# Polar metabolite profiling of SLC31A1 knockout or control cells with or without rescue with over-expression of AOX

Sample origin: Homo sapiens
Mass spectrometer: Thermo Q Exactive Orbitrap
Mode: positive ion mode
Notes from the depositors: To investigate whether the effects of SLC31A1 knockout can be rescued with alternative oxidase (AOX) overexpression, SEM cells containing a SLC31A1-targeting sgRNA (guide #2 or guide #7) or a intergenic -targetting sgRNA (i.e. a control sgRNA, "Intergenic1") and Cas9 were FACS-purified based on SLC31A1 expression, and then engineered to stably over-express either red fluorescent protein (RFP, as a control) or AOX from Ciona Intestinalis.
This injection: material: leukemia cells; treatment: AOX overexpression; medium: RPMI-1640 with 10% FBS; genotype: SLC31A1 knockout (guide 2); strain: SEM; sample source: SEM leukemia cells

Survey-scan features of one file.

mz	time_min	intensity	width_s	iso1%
167.104	14.14	1.0e5	22	-
253.096	14.14	8.6e4	25	-
188.103	14.14	7.0e4	32	-
157.108	14.14	4.7e4	28	-
391.051	14.14	3.4e4	22	-
131.107	14.14	3.0e4	178	-
175.127	14.16	2.7e5	26	-
175.180	14.16	1.3e5	22	-
185.120	14.16	8.6e4	14	-
175.090	14.16	5.2e4	399	-
229.091	14.16	4.2e4	25	-
185.194	14.16	3.8e4	23	-
185.060	14.19	3.6e4	23	-
122.084	14.19	2.9e4	26	-
149.060	14.19	2.8e4	151	-
185.136	14.21	8.1e4	19	-
187.131	14.21	4.9e4	22	-
73.065	14.21	3.8e4	230	-
159.096	14.21	3.2e4	22	-
154.044	14.24	6.1e4	422	-
393.289	14.24	3.9e4	210	-
102.055	14.27	3.8e5	25	-
714.721	14.27	6.6e4	11	-
521.063	14.27	6.5e4	19	-
263.104	14.27	3.4e4	15	-
166.071	14.29	4.4e5	6	-
249.108	14.29	4.1e5	6	-
231.097	14.29	2.1e5	6	-
116.071	14.29	2.0e5	26	-
136.062	14.29	1.9e5	216	-
221.003	14.29	1.0e5	6	-
156.077	14.29	8.9e4	6	-
248.124	14.29	8.5e4	113	-
201.087	14.29	8.3e4	9	-
219.097	14.29	7.9e4	6	-
232.081	14.29	7.3e4	6	-
250.092	14.29	6.8e4	9	-
293.098	14.29	5.6e4	9	-
143.082	14.29	4.9e4	224	-
191.066	14.29	4.6e4	5	-
